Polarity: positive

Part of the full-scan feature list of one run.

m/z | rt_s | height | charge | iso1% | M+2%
853.548 | 984 | 7.0e1 | - | - | -
716.674 | 984 | 6.3e1 | - | - | -
897.573 | 984 | 5.8e1 | - | - | -
352.296 | 984 | 4.4e1 | - | - | -
382.329 | 984 | 4.4e1 | - | - | -
847.636 | 984 | 3.7e1 | - | - | -
545.465 | 985 | 1.2e2 | - | - | -
597.596 | 985 | 7.8e1 | - | - | -
645.601 | 985 | 7.3e1 | - | - | -
651.644 | 985 | 6.9e1 | - | - | -
427.385 | 985 | 4.9e1 | - | - | -
589.523 | 985 | 1.4e2 | - | - | -
686.617 | 985 | 1.1e2 | - | - | -
688.647 | 985 | 9.8e1 | - | - | -
655.546 | 985 | 8.6e1 | - | - | -
488.397 | 985 | 8.6e1 | - | - | -
556.565 | 985 | 6.7e1 | - | - | -
659.610 | 985 | 6.7e1 | - | - | -
408.358 | 985 | 6.3e1 | - | - | -
426.389 | 985 | 6.2e1 | - | - | -
665.653 | 985 | 5.7e1 | - | - | -
500.501 | 985 | 5.2e1 | - | - | -
706.700 | 985 | 4.9e1 | - | - | -
358.259 | 985 | 3.8e1 | - | - | -
719.682 | 985 | 3.8e1 | - | - | -
438.383 | 986 | 1.5e2 | - | - | -
484.480 | 986 | 8.2e1 | - | - | -
682.595 | 986 | 8.0e1 | - | - | -
483.450 | 986 | 7.9e1 | - | - | -
408.352 | 986 | 7.8e1 | - | - | -
673.618 | 986 | 7.2e1 | - | - | -
569.474 | 986 | 6.5e1 | - | - | -
457.341 | 986 | 5.8e1 | - | - | -
217.105 | 986 | 5.8e1 | - | - | -
143.964 | 986 | 4.4e1 | - | - | -
365.282 | 986 | 4.2e1 | - | - | -
547.487 | 986 | 1.3e2 | - | - | -
585.485 | 986 | 1.0e2 | - | - | -
453.402 | 986 | 1.0e2 | - | - | -
502.413 | 986 | 1.0e2 | - | - | -
470.459 | 986 | 8.3e1 | - | - | -
555.448 | 986 | 8.0e1 | - | - | -
802.605 | 986 | 7.9e1 | 1 | 63 | -
661.618 | 986 | 7.8e1 | - | - | -
730.444 | 986 | 7.2e1 | - | - | -
717.531 | 986 | 5.0e1 | - | - | -
441.361 | 987 | 1.5e2 | - | - | -
644.585 | 987 | 1.4e2 | - | - | -
561.502 | 987 | 1.4e2 | - | - | -
676.648 | 987 | 1.2e2 | - | - | -
437.367 | 987 | 1.0e2 | - | - | -
654.571 | 987 | 9.9e1 | - | - | -
439.379 | 987 | 9.1e1 | - | - | -
273.166 | 987 | 7.9e1 | - | - | -
704.516 | 987 | 4.4e1 | - | - | -
395.336 | 987 | 3.4e1 | - | - | -
572.428 | 987 | 1.2e2 | - | - | -
445.323 | 987 | 1.2e2 | - | - | -
557.448 | 987 | 1.2e2 | - | - | -
533.473 | 987 | 1.2e2 | - | - | -
512.397 | 987 | 1.1e2 | - | - | -
623.611 | 987 | 1.1e2 | - | - | -
517.439 | 987 | 1.0e2 | - | - | -
459.340 | 987 | 1.0e2 | - | - | -
467.420 | 987 | 9.5e1 | - | - | -
809.519 | 987 | 7.1e1 | - | - | -
499.389 | 988 | 9.2e1 | - | - | -
462.388 | 988 | 7.9e1 | - | - | -
422.359 | 988 | 7.6e1 | - | - | -
765.505 | 988 | 7.6e1 | - | - | -
394.336 | 988 | 6.6e1 | - | - | -
355.289 | 988 | 6.1e1 | - | - | -
406.333 | 988 | 3.8e1 | - | - | -
601.505 | 988 | 1.4e2 | - | - | -
379.299 | 988 | 1.3e2 | - | - | -
530.450 | 988 | 1.2e2 | - | - | -
498.393 | 988 | 1.2e2 | - | - | -
515.419 | 988 | 9.8e1 | - | - | -
678.662 | 988 | 9.4e1 | - | - | -
692.675 | 988 | 7.6e1 | - | - | -
527.530 | 988 | 7.2e1 | - | - | -
397.331 | 988 | 7.1e1 | - | - | -
653.530 | 988 | 6.9e1 | - | - | -
704.690 | 988 | 6.1e1 | - | - | -
457.344 | 988 | 5.6e1 | - | - | -
407.326 | 988 | 5.1e1 | - | - | -
760.570 | 988 | 5.1e1 | - | - | -
768.670 | 988 | 4.7e1 | - | - | -
780.656 | 988 | 3.8e1 | - | - | -
691.676 | 988 | 3.5e1 | - | - | -
503.410 | 989 | 1.2e2 | - | - | -
511.484 | 989 | 1.2e2 | - | - | -
473.363 | 989 | 1.1e2 | - | - | -
609.591 | 989 | 1.1e2 | - | - | -
637.629 | 989 | 8.8e1 | - | - | -
663.634 | 989 | 7.4e1 | - | - | -
702.665 | 989 | 7.0e1 | - | - | -
397.324 | 989 | 6.5e1 | - | - | -
751.510 | 989 | 6.4e1 | - | - | -
659.622 | 989 | 5.8e1 | - | - | -
